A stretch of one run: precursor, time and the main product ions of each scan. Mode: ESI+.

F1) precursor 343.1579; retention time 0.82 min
Mz <- c(163.075, 105.033, 164.078, 106.035, 201.117, 104.866, 247.121, 165.080, 193.072, 303.147, 341.261, 110.063, 149.958, 186.015, 329.153, 173.047, 233.100, 341.216, 177.997, 245.094, 263.100, 263.152)
relInt <- c(100, 31, 14, 8, 5, 5, 5, 4, 4, 4, 4, 4, 4, 4, 4, 4, 4, 4, 4, 4, 4, 4)

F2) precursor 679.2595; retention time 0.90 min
Mz <- c(365.133, 337.104, 366.141, 367.143, 339.110, 381.001, 456.463, 508.152, 396.153, 460.550, 149.059, 247.888, 397.476, 336.221, 346.134, 365.053, 381.086, 338.102)
relInt <- c(100, 34, 15, 9, 8, 7, 7, 7, 7, 7, 6, 6, 6, 6, 6, 6, 6, 5)

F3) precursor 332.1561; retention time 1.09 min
Mz <- c(149.059, 315.121, 150.064, 105.034, 233.073, 205.055, 297.284, 106.041, 258.947, 303.179, 107.036, 137.135, 151.071, 201.083, 207.136, 227.176, 242.148, 296.184, 316.123, 206.093, 290.023, 308.904)
relInt <- c(100, 20, 16, 11, 5, 4, 4, 4, 4, 4, 4, 4, 4, 4, 3, 3, 3, 3, 3, 3, 3, 3)

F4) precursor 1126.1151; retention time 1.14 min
Mz <- c(205.096, 188.069, 922.006, 146.061, 189.077, 923.023, 206.099, 190.074, 357.953, 132.081, 118.067, 144.081, 115.060, 880.710, 159.092, 207.062, 911.974, 828.905, 841.317, 611.164, 677.949, 710.922)
relInt <- c(100, 60, 40, 26, 16, 14, 13, 8, 7, 7, 7, 7, 6, 6, 6, 6, 6, 6, 6, 6, 6, 6)

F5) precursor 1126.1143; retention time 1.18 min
Mz <- c(205.096, 188.071, 922.009, 206.100, 189.074, 923.021, 146.061, 159.097, 118.064, 789.985, 257.136, 203.146, 520.050, 209.083, 778.393, 788.238, 123.094, 160.093, 207.099, 810.025, 1039.931, 677.902)
relInt <- c(100, 95, 33, 16, 15, 14, 12, 11, 10, 9, 8, 7, 7, 6, 6, 6, 5, 5, 5, 5, 5, 5)

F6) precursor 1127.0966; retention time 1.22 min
Mz <- c(205.097, 188.070, 922.007, 189.074, 923.016, 206.103, 566.951, 147.058, 677.952, 146.061, 291.114, 188.158, 190.088, 963.135, 156.073, 211.088, 549.992, 657.964, 826.565, 819.076, 854.430, 923.084)
relInt <- c(100, 74, 53, 36, 28, 21, 10, 10, 9, 8, 8, 8, 8, 8, 7, 7, 7, 7, 7, 7, 7, 7)

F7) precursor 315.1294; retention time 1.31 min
Mz <- c(149.059, 105.033, 150.064, 111.045, 110.068, 313.202, 207.171, 137.093, 255.232, 285.164, 120.037, 254.144, 256.164, 183.100, 268.009)
relInt <- c(100, 33, 11, 8, 7, 7, 7, 7, 7, 7, 6, 6, 6, 6, 6)

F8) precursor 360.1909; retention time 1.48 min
Mz <- c(163.075, 105.033, 164.081, 238.072, 337.020, 106.040, 230.112, 129.982, 227.176, 225.006, 344.180, 358.228, 125.091, 195.080, 222.113, 304.149, 316.110, 221.118, 228.142, 281.118)
relInt <- c(100, 29, 17, 6, 6, 5, 5, 5, 5, 4, 4, 4, 4, 4, 4, 4, 4, 4, 4, 4)

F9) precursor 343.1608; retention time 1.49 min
Mz <- c(163.075, 105.034, 164.079, 106.035, 326.176, 99.047, 194.059, 280.126, 341.273, 163.111, 214.024, 271.989, 328.230, 126.958, 142.937, 162.946, 181.048, 313.197, 317.193, 222.154, 193.055, 225.167)
relInt <- c(100, 33, 13, 8, 6, 6, 6, 6, 6, 6, 5, 5, 5, 5, 5, 5, 5, 5, 5, 5, 5, 5)

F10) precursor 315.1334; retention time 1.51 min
Mz <- c(149.060, 105.033, 150.063, 225.044, 271.108, 104.856, 211.194, 153.049, 199.080, 95.874, 131.016, 180.999, 248.129, 293.187, 213.137, 269.059, 106.034, 272.035, 299.186, 303.186)
relInt <- c(100, 29, 15, 6, 6, 6, 6, 5, 5, 5, 5, 5, 5, 5, 5, 5, 5, 5, 5, 5)

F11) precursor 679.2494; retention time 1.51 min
Mz <- c(337.105, 365.134, 366.135, 338.114, 163.080, 276.064, 401.160, 368.132, 363.766, 167.055, 269.192, 340.126, 421.250, 103.111, 237.009, 367.139, 337.188, 343.144, 424.001, 635.331)
relInt <- c(100, 56, 31, 13, 11, 11, 11, 10, 10, 9, 9, 9, 9, 8, 8, 8, 8, 8, 8, 5)

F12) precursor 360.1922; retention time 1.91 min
Mz <- c(163.074, 105.033, 164.078, 134.078, 227.173, 198.791, 136.077, 147.079, 273.115, 143.115, 103.036, 187.128, 230.147, 303.109, 353.714, 172.102, 217.001, 229.038, 285.274, 300.167, 304.027, 103.052)
relInt <- c(100, 33, 13, 8, 8, 7, 7, 7, 7, 7, 6, 6, 6, 6, 6, 6, 6, 6, 6, 6, 6, 6)

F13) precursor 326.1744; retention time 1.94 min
Mz <- c(326.170, 280.165, 156.076, 281.168, 285.276, 286.027, 120.077, 141.105, 267.260, 304.295, 131.002, 171.096, 236.183, 239.101, 265.155, 282.120, 304.052, 134.072, 169.079, 164.082, 224.100, 267.050)
relInt <- c(100, 30, 15, 9, 7, 7, 6, 6, 6, 6, 6, 6, 6, 5, 5, 5, 5, 5, 5, 5, 5, 5)

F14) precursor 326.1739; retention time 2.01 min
Mz <- c(326.169, 280.165, 281.165, 285.279, 156.074, 95.058, 110.071, 282.190, 265.149, 237.142, 232.103, 238.149, 269.023, 306.038, 191.085, 207.085, 281.140, 123.083, 301.122, 124.091, 174.048, 262.066)
relInt <- c(100, 18, 13, 9, 5, 5, 5, 4, 4, 3, 3, 3, 3, 3, 3, 3, 3, 3, 3, 3, 3, 3)

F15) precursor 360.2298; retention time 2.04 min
Mz <- c(163.075, 105.033, 164.076, 106.034, 171.101, 358.221, 163.040, 211.110, 121.101, 137.002, 108.079, 125.098, 154.099, 131.041, 329.142, 115.083, 88.032, 155.118, 227.100, 324.161, 358.175, 200.077)
relInt <- c(100, 48, 17, 15, 11, 10, 9, 9, 9, 9, 9, 9, 9, 8, 8, 8, 8, 8, 8, 8, 8, 7)

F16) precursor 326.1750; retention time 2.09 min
Mz <- c(326.170, 280.164, 281.168, 282.177, 265.152, 285.277, 156.078, 110.071, 324.152, 286.297, 266.175, 227.119, 308.168, 148.101, 262.147, 137.140, 265.004, 279.065, 303.310, 176.068, 312.107, 121.101)
relInt <- c(100, 25, 3, 3, 3, 3, 2, 2, 2, 2, 1, 1, 1, 1, 1, 1, 1, 1, 1, 1, 1, 1)

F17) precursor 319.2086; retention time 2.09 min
Mz <- c(171.098, 172.102, 188.067, 170.049, 139.039, 106.043, 159.114, 197.074, 212.021, 119.055, 159.075, 241.020, 275.199, 304.128, 107.069, 197.113, 206.136, 243.081, 263.126, 177.025, 193.116, 228.100)
relInt <- c(100, 24, 11, 10, 9, 7, 7, 7, 7, 7, 7, 7, 7, 7, 6, 6, 6, 6, 6, 6, 6, 6)

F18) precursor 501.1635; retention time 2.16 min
Mz <- c(501.157, 186.083, 137.060, 410.698, 456.229, 263.055, 441.289, 208.980, 216.041, 348.068, 481.160, 138.066, 219.130, 223.029, 271.065, 388.180, 275.077, 289.146, 320.130, 121.064, 185.072, 192.078)
relInt <- c(100, 11, 9, 9, 9, 8, 8, 8, 8, 8, 8, 7, 7, 7, 7, 7, 7, 7, 7, 7, 7, 7)

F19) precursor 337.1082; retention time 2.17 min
Mz <- c(337.106, 313.146, 274.764, 173.047, 107.017, 180.871, 278.119, 215.078, 273.112, 187.109, 241.097, 150.063, 196.017, 113.068, 137.064, 156.986, 192.015, 225.098, 245.010, 254.014, 266.105, 277.135)
relInt <- c(100, 7, 7, 6, 6, 6, 6, 6, 6, 6, 6, 5, 5, 5, 5, 5, 5, 5, 5, 5, 5, 5)

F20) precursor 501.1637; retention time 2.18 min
Mz <- c(495.479, 185.084, 498.698, 130.070, 147.058, 314.204, 328.122, 328.659, 154.060, 198.962, 202.122, 363.140, 493.653, 151.061, 152.035, 162.074, 311.099, 341.121, 358.167, 480.824, 238.139, 274.072)
relInt <- c(100, 94, 94, 87, 87, 87, 87, 87, 81, 77, 77, 77, 77, 74, 74, 74, 74, 74, 74, 74, 71, 71)

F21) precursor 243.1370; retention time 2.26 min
Mz <- c(197.128, 132.102, 198.129, 129.063, 95.084, 169.125, 101.055, 103.054, 132.081, 138.126, 155.071, 167.137, 207.153, 169.154, 224.085, 192.084, 207.090, 223.100, 105.070, 107.048, 140.096, 153.089)
relInt <- c(100, 50, 38, 21, 17, 14, 11, 11, 10, 10, 10, 10, 10, 10, 10, 9, 9, 9, 9, 9, 9, 9)

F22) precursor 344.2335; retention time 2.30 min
Mz <- c(163.075, 105.033, 185.163, 327.199, 164.077, 133.085, 215.101, 213.159, 239.141, 155.066, 299.152, 171.958, 247.128, 177.065, 177.115, 225.113, 238.167, 120.066, 165.998, 185.078, 253.169, 290.155)
relInt <- c(100, 27, 24, 22, 21, 19, 13, 12, 11, 11, 10, 9, 9, 8, 8, 8, 8, 8, 8, 8, 8, 8)

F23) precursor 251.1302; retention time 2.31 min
Mz <- c(233.130, 170.068, 195.138, 99.045, 152.995, 214.982, 121.041, 153.089, 170.089, 187.020, 207.068, 212.172, 215.133, 132.101, 151.068, 158.116, 189.130, 191.079, 209.086, 222.083, 229.047, 155.182)
relInt <- c(100, 51, 45, 42, 42, 42, 40, 40, 40, 40, 40, 40, 40, 38, 38, 38, 38, 38, 38, 38, 38, 36)

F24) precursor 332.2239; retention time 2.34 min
Mz <- c(149.060, 282.153, 172.132, 293.174, 200.146, 294.179, 176.108, 284.181, 330.248, 106.036, 163.116, 223.170, 105.032, 239.165, 194.129, 329.160, 174.136, 195.100, 201.126, 215.049, 219.139, 279.158)
relInt <- c(100, 15, 11, 10, 10, 10, 9, 9, 9, 9, 9, 8, 8, 8, 8, 8, 7, 7, 7, 7, 7, 7)

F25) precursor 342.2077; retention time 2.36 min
Mz <- c(163.075, 105.034, 164.077, 296.191, 158.114, 250.071, 168.103, 116.105, 273.061, 306.156, 253.118, 313.158, 112.108, 85.877, 149.056, 173.076, 133.058, 160.075, 266.092, 94.047, 124.929, 184.132)
relInt <- c(100, 45, 14, 13, 11, 10, 10, 9, 9, 9, 8, 8, 8, 8, 8, 8, 7, 7, 7, 7, 7, 7)

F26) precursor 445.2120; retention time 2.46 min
Mz <- c(265.143, 247.131, 266.145, 131.085, 143.087, 193.091, 145.101, 248.131, 109.066, 105.070, 158.109, 428.241, 187.112, 222.104, 272.115, 376.774, 384.697, 147.082, 172.089, 184.094, 220.067, 233.106)
relInt <- c(100, 27, 25, 10, 10, 10, 10, 9, 9, 7, 6, 6, 6, 6, 6, 6, 6, 6, 6, 6, 5, 5)

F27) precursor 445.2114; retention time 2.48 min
Mz <- c(265.143, 266.147, 247.131, 193.087, 248.136, 235.132, 251.104, 217.120, 242.145, 123.081, 172.086, 283.152, 147.085, 201.127, 111.045, 182.079, 189.091, 105.071, 159.080, 291.107, 121.102, 125.065)
relInt <- c(100, 19, 13, 11, 8, 7, 5, 5, 5, 5, 5, 5, 5, 5, 5, 4, 4, 4, 4, 4, 4, 4)

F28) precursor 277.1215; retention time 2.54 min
Mz <- c(120.081, 166.086, 231.112, 186.086, 167.091, 103.056, 225.089, 232.115, 211.136, 256.135, 135.073, 235.142, 259.115, 163.075, 172.138, 121.039, 141.089, 165.026, 121.087, 123.116, 145.101, 203.118)
relInt <- c(100, 85, 64, 17, 13, 13, 10, 8, 7, 7, 6, 6, 6, 6, 6, 6, 6, 6, 6, 6, 6, 6)

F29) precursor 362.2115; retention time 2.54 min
Mz <- c(163.074, 197.128, 105.033, 201.121, 164.077, 169.131, 229.117, 342.224, 202.124, 156.105, 198.126, 200.136, 227.095, 272.078, 327.157, 106.038, 164.097, 185.129, 193.102, 212.143, 230.129, 258.090)
relInt <- c(100, 68, 63, 46, 37, 30, 21, 15, 13, 12, 12, 12, 12, 12, 12, 12, 12, 12, 12, 12, 12, 12)

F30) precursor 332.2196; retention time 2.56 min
Mz <- c(149.060, 105.035, 201.125, 173.128, 296.186, 298.198, 214.139, 219.134, 332.216, 260.097, 278.119, 150.065, 322.652, 116.073, 131.082, 179.072, 198.856, 153.091, 198.083, 163.120, 166.090, 147.120)
relInt <- c(100, 27, 25, 24, 19, 18, 16, 12, 11, 11, 10, 10, 9, 9, 8, 8, 8, 8, 8, 8, 8, 7)

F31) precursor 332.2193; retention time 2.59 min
Mz <- c(149.060, 201.123, 298.199, 173.127, 219.133, 280.187, 150.061, 205.157, 105.033, 332.217, 296.181, 230.136, 163.072, 187.143, 277.129, 193.157, 223.168, 256.155, 220.138, 221.154, 314.210, 224.180)
relInt <- c(100, 37, 27, 21, 19, 19, 19, 19, 14, 13, 12, 11, 11, 11, 10, 9, 9, 8, 8, 8, 8, 8)

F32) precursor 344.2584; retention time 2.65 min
Mz <- c(163.075, 213.160, 185.165, 105.034, 229.154, 181.049, 211.074, 173.094, 215.138, 342.237, 245.187, 214.161, 164.080, 187.144, 183.150, 309.113, 231.178, 325.088, 106.038, 242.174, 186.168, 230.154)
relInt <- c(100, 84, 66, 47, 32, 25, 20, 17, 15, 15, 13, 12, 10, 10, 9, 9, 9, 8, 8, 8, 7, 7)

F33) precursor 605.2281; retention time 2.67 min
Mz <- c(365.136, 602.704, 249.110, 251.122, 269.132, 251.101, 602.207, 603.216, 555.148, 183.060, 220.102, 261.121, 474.870, 603.256, 193.113, 218.092, 602.331, 105.029, 233.134, 268.123, 273.122, 193.047)
relInt <- c(100, 56, 45, 42, 38, 36, 36, 34, 33, 30, 30, 29, 29, 29, 28, 27, 27, 26, 26, 26, 26, 25)

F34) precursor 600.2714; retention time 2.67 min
Mz <- c(249.112, 267.124, 250.116, 251.127, 131.089, 159.081, 268.125, 189.093, 445.182, 216.078, 205.082, 169.075, 203.069, 365.141, 171.082, 144.057, 204.076, 527.773, 120.090, 428.266, 578.529, 115.051)
relInt <- c(100, 70, 22, 16, 13, 13, 12, 10, 10, 10, 8, 8, 8, 8, 8, 8, 8, 7, 7, 7, 7, 6)

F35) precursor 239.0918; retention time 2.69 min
Mz <- c(239.089, 219.097, 99.045, 192.102, 120.081, 125.096, 128.059, 142.099, 129.052, 183.111, 221.112, 135.075, 137.065, 222.151, 156.075, 157.148, 188.090, 212.128, 116.055, 220.070, 237.076, 111.041)
relInt <- c(100, 16, 14, 13, 12, 12, 10, 10, 9, 8, 8, 7, 7, 7, 7, 7, 7, 7, 7, 7, 7, 7)

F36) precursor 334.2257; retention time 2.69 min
Mz <- c(149.059, 298.202, 150.064, 105.032, 223.169, 205.155, 299.208, 230.141, 280.191, 300.205, 296.181, 200.125, 240.160, 224.176, 316.209, 305.089, 143.113, 329.092, 105.067, 158.995, 225.179, 270.195)
relInt <- c(100, 71, 47, 43, 40, 29, 21, 20, 20, 19, 17, 16, 16, 15, 12, 11, 11, 11, 10, 10, 10, 10)

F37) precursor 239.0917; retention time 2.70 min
Mz <- c(120.080, 192.102, 125.096, 189.090, 166.084, 95.086, 125.056, 175.096, 183.100, 220.108, 221.150, 149.022, 181.120, 219.065, 181.082, 237.070, 174.069, 205.127, 227.155, 237.123, 131.049, 149.059)
relInt <- c(100, 60, 36, 32, 32, 24, 23, 23, 23, 23, 23, 22, 22, 22, 21, 21, 21, 20, 20, 20, 19, 19)

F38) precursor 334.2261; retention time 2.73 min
Mz <- c(149.060, 298.201, 105.034, 150.063, 223.169, 296.196, 317.199, 106.045, 195.113, 121.101, 162.079, 217.109, 228.127, 93.070, 161.136, 278.181, 313.145, 103.058, 120.079, 132.103, 169.193, 194.073)
relInt <- c(100, 66, 35, 33, 31, 23, 19, 18, 18, 16, 15, 15, 15, 15, 14, 14, 14, 13, 13, 13, 13, 13)

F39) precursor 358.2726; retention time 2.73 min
Mz <- c(163.076, 356.201, 105.033, 227.175, 199.181, 247.169, 113.060, 209.075, 260.097, 125.065, 281.139, 297.366, 106.036, 147.046, 212.094, 219.106, 194.073, 217.133, 245.171, 273.043, 200.106, 245.198)
relInt <- c(100, 38, 34, 23, 16, 14, 9, 9, 9, 8, 8, 8, 8, 8, 8, 8, 8, 8, 8, 8, 7, 7)

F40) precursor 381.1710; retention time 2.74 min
Mz <- c(381.166, 363.157, 121.042, 207.064, 364.161, 159.075, 249.182, 327.162, 361.131, 332.146, 187.142, 267.130, 313.209, 365.204, 119.050, 311.197, 115.081, 345.143, 356.172, 123.078, 163.080, 167.064)
relInt <- c(100, 42, 11, 11, 8, 7, 7, 6, 6, 5, 5, 5, 5, 5, 5, 5, 5, 5, 5, 5, 5, 5)

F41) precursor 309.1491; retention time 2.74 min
Mz <- c(307.151, 110.072, 223.059, 275.182, 139.049, 291.133, 307.229, 173.097, 292.207, 153.089, 104.052, 105.029, 251.123, 119.061, 124.989, 201.007, 231.053, 290.145, 185.164, 246.169, 269.209, 289.129)
relInt <- c(100, 75, 75, 75, 73, 67, 67, 65, 65, 62, 60, 60, 60, 58, 58, 58, 58, 58, 55, 55, 55, 55)

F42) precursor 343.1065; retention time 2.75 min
Mz <- c(163.075, 181.049, 105.035, 199.060, 185.165, 182.051, 341.197, 214.159, 155.069, 213.157, 164.079, 186.164, 304.187, 289.079, 270.058, 325.085, 153.089, 233.176, 259.158, 108.019, 215.063, 272.136)
relInt <- c(100, 81, 62, 30, 29, 23, 21, 16, 16, 16, 12, 11, 11, 10, 10, 10, 9, 9, 9, 9, 9, 9)

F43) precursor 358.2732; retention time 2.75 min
Mz <- c(163.076, 199.182, 105.033, 164.077, 356.201, 338.185, 340.212, 200.187, 356.281, 227.176, 312.082, 130.049, 201.060, 213.158, 153.066, 175.117, 244.157, 139.035, 117.058, 171.101, 175.025, 229.092)
relInt <- c(100, 47, 30, 20, 19, 13, 12, 12, 11, 11, 9, 8, 8, 8, 8, 8, 8, 7, 7, 7, 7, 7)

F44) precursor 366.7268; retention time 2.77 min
Mz <- c(365.135, 366.725, 365.200, 207.110, 243.090, 235.107, 218.131, 181.052, 236.106, 270.149, 360.870, 129.118, 136.076, 345.106, 161.030, 206.084, 246.138, 305.150, 324.222, 339.207, 95.047, 173.128)
relInt <- c(100, 10, 8, 6, 6, 5, 5, 4, 4, 4, 4, 4, 4, 4, 3, 3, 3, 3, 3, 3, 3, 3)

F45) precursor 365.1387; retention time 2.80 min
Mz <- c(365.136, 236.140, 173.132, 243.113, 198.024, 300.071, 312.188, 103.050, 189.106, 105.068, 334.885, 105.027, 191.088, 261.140, 293.228, 127.114, 149.057, 219.112, 276.170, 311.228, 121.039, 183.053)
relInt <- c(100, 11, 7, 5, 4, 4, 4, 4, 3, 3, 3, 3, 3, 3, 3, 3, 3, 3, 3, 3, 3, 3)

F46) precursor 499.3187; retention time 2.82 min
Mz <- c(181.049, 110.071, 337.106, 343.096, 182.051, 156.077, 199.056, 209.155, 139.037, 153.055, 345.095, 481.296, 107.087, 384.171, 303.082, 185.064, 490.764, 231.080, 262.156, 95.062, 103.000, 240.006)
relInt <- c(100, 40, 33, 26, 23, 15, 13, 13, 12, 12, 12, 12, 11, 10, 9, 9, 8, 8, 8, 7, 7, 7)

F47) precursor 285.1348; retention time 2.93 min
Mz <- c(174.075, 283.109, 243.230, 205.192, 237.018, 123.111, 105.038, 153.165, 240.158, 183.132, 194.131, 201.086, 208.093, 231.143, 264.176, 125.098, 185.124, 193.166, 244.228, 97.066, 110.976, 137.095)
relInt <- c(100, 64, 52, 43, 41, 40, 36, 36, 35, 33, 32, 32, 32, 31, 31, 29, 29, 29, 29, 28, 28, 28)

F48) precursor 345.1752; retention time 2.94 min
Mz <- c(185.115, 163.076, 105.033, 181.049, 137.062, 186.119, 164.077, 304.199, 260.126, 125.023, 191.037, 342.220, 110.061, 149.102, 162.834, 193.119, 239.119, 294.133, 303.086, 195.116, 211.090, 272.107)
relInt <- c(100, 31, 20, 10, 10, 10, 9, 7, 6, 5, 5, 5, 4, 4, 4, 4, 4, 4, 4, 4, 4, 4)

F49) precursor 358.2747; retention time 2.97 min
Mz <- c(199.181, 227.174, 163.076, 105.033, 228.181, 245.183, 200.182, 157.098, 109.080, 205.092, 253.045, 348.190, 212.163, 256.160, 219.174, 248.176, 307.191, 315.108, 317.189, 125.060, 216.983, 240.152)
relInt <- c(100, 65, 57, 46, 25, 19, 10, 8, 8, 8, 8, 8, 7, 7, 7, 7, 7, 7, 7, 7, 7, 7)

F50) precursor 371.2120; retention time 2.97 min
Mz <- c(133.102, 191.143, 137.094, 209.154, 192.144, 91.055, 122.074, 107.087, 177.096, 134.105, 105.067, 193.154, 158.109, 145.059, 149.133, 137.988, 254.109, 369.222, 121.063, 138.097, 151.106, 159.078)
relInt <- c(100, 73, 57, 36, 24, 16, 16, 14, 14, 13, 12, 12, 10, 9, 9, 8, 8, 8, 8, 7, 7, 7)

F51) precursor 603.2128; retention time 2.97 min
Mz <- c(603.205, 137.098, 340.093, 120.079, 307.156, 350.662, 519.170, 556.583, 121.037, 155.061, 570.189, 144.066, 279.108, 519.687, 562.019, 590.363, 183.065, 587.196, 182.004, 229.195, 434.171, 201.077)
relInt <- c(100, 9, 9, 9, 9, 9, 9, 9, 8, 8, 8, 8, 8, 8, 8, 8, 8, 8, 7, 7, 7, 7)

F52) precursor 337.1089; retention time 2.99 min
Mz <- c(337.104, 320.183, 245.142, 227.059, 244.123, 240.107, 205.047, 235.108, 249.126, 300.157, 206.130, 242.106, 201.024, 232.994, 207.045, 227.155, 276.196, 290.168, 322.202, 93.045, 163.111, 238.124)
relInt <- c(100, 9, 8, 7, 7, 6, 6, 6, 6, 6, 6, 6, 5, 5, 5, 5, 5, 5, 5, 5, 5, 5)

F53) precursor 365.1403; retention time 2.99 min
Mz <- c(236.137, 148.046, 206.124, 222.083, 211.136, 244.102, 251.056, 298.210, 185.121, 209.084, 309.163, 326.234, 121.039, 121.101, 218.129, 276.100, 358.160, 135.022, 155.029, 211.078, 271.088, 171.042)
relInt <- c(100, 59, 39, 39, 38, 38, 38, 38, 36, 36, 36, 36, 35, 35, 35, 35, 35, 33, 33, 33, 33, 32)

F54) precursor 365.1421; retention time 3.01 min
Mz <- c(231.125, 153.027, 167.104, 215.171, 354.429, 193.088, 231.180, 236.134, 343.122, 186.123, 204.077, 216.916, 223.116, 230.165, 257.120, 270.097, 203.073, 228.151, 111.112, 195.075, 215.081, 216.117)
relInt <- c(100, 93, 93, 93, 93, 89, 89, 86, 86, 82, 82, 82, 82, 82, 82, 82, 79, 79, 75, 75, 75, 75)

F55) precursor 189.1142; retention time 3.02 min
Mz <- c(125.096, 171.102, 189.112, 97.101, 172.105, 126.099, 107.086, 143.108, 127.101, 148.979, 153.091, 119.083, 102.067, 170.938, 135.083, 142.061, 169.094, 98.971, 149.970, 95.083, 139.049, 175.032)
relInt <- c(100, 56, 35, 28, 23, 22, 19, 15, 15, 11, 11, 10, 9, 9, 9, 8, 8, 7, 7, 7, 7, 7)

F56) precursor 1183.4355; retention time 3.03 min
Mz <- c(603.206, 604.208, 440.142, 1183.420, 443.162, 449.303, 605.217, 640.193, 266.113, 602.494, 796.269, 301.146, 365.748, 547.668, 601.206, 935.676, 310.157, 337.659, 339.107, 395.129, 607.231, 663.171)
relInt <- c(100, 40, 19, 15, 12, 10, 10, 8, 8, 8, 8, 8, 8, 7, 7, 7, 7, 7, 7, 7, 7, 7)

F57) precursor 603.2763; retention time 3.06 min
Mz <- c(415.163, 245.067, 227.058, 209.049, 416.173, 263.074, 417.172, 433.174, 267.066, 352.157, 307.152, 365.133, 182.058, 569.197, 213.050, 167.068, 140.047, 196.046, 333.133, 448.224, 600.704, 235.099)
relInt <- c(100, 54, 50, 36, 24, 16, 15, 12, 12, 12, 11, 11, 10, 9, 9, 8, 8, 8, 8, 8, 8, 8)

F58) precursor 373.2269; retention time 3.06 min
Mz <- c(211.169, 193.158, 175.150, 135.118, 109.101, 137.097, 212.170, 107.084, 119.085, 185.118, 133.087, 123.080, 123.116, 147.044, 95.084, 121.102, 124.084, 133.103, 327.124, 93.072, 191.044, 195.165)
relInt <- c(100, 40, 25, 25, 17, 15, 15, 12, 10, 10, 10, 9, 9, 8, 7, 7, 6, 6, 6, 6, 6, 6)

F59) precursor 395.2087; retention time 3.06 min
Mz <- c(393.191, 196.078, 166.054, 122.061, 265.158, 285.117, 361.063, 217.159, 262.140, 291.107, 146.100, 211.095, 316.206, 343.085, 351.120, 122.019, 151.039, 161.095, 184.167, 201.093, 254.147, 299.097)
relInt <- c(100, 78, 62, 58, 54, 52, 50, 48, 48, 48, 46, 46, 46, 46, 46, 44, 44, 44, 44, 44, 44, 44)

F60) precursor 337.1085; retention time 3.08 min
Mz <- c(337.105, 335.151, 249.091, 105.034, 160.047, 167.117, 259.100, 317.189, 329.680, 293.119, 305.114, 153.084, 205.087, 215.960, 318.075, 322.256, 151.093, 164.080, 264.163, 283.189, 107.085, 169.043)
relInt <- c(100, 9, 8, 6, 6, 5, 5, 5, 5, 5, 5, 5, 5, 5, 5, 5, 5, 5, 5, 5, 4, 4)

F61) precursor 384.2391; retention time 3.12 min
Mz <- c(384.236, 382.217, 188.101, 124.068, 145.101, 355.692, 364.696, 367.164, 140.059, 185.113, 198.122, 286.131, 182.130, 193.155, 195.119, 208.145, 309.198, 326.242, 180.096, 267.102, 368.224, 135.031)
relInt <- c(100, 21, 6, 4, 4, 4, 4, 4, 4, 4, 4, 4, 4, 4, 4, 4, 4, 4, 4, 4, 4, 4)

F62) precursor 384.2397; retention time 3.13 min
Mz <- c(384.235, 382.221, 184.102, 223.098, 339.192, 151.036, 203.109, 211.087, 258.083, 262.153, 317.065, 256.121, 268.169, 117.091, 245.133, 250.160, 303.177, 368.196, 183.100, 280.229, 308.104, 374.743)
relInt <- c(100, 34, 3, 3, 3, 3, 3, 3, 3, 3, 3, 3, 3, 3, 3, 3, 3, 3, 2, 2, 2, 2)

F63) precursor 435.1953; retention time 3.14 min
Mz <- c(435.192, 107.047, 139.051, 121.041, 415.278, 401.277, 400.200, 203.132, 115.041, 117.074, 258.016, 326.228, 382.263, 140.054, 168.970, 393.112, 399.270, 429.180, 81.949, 105.070, 165.097, 343.221)
relInt <- c(100, 28, 24, 13, 8, 7, 6, 6, 6, 6, 6, 6, 6, 5, 5, 5, 5, 5, 5, 5, 5, 5)

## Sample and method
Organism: Homo sapiens
Instrument: maXis
Study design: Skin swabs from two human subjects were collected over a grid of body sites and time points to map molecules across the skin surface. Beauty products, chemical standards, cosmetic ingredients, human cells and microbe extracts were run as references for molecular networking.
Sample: material: skin swab
Dataset: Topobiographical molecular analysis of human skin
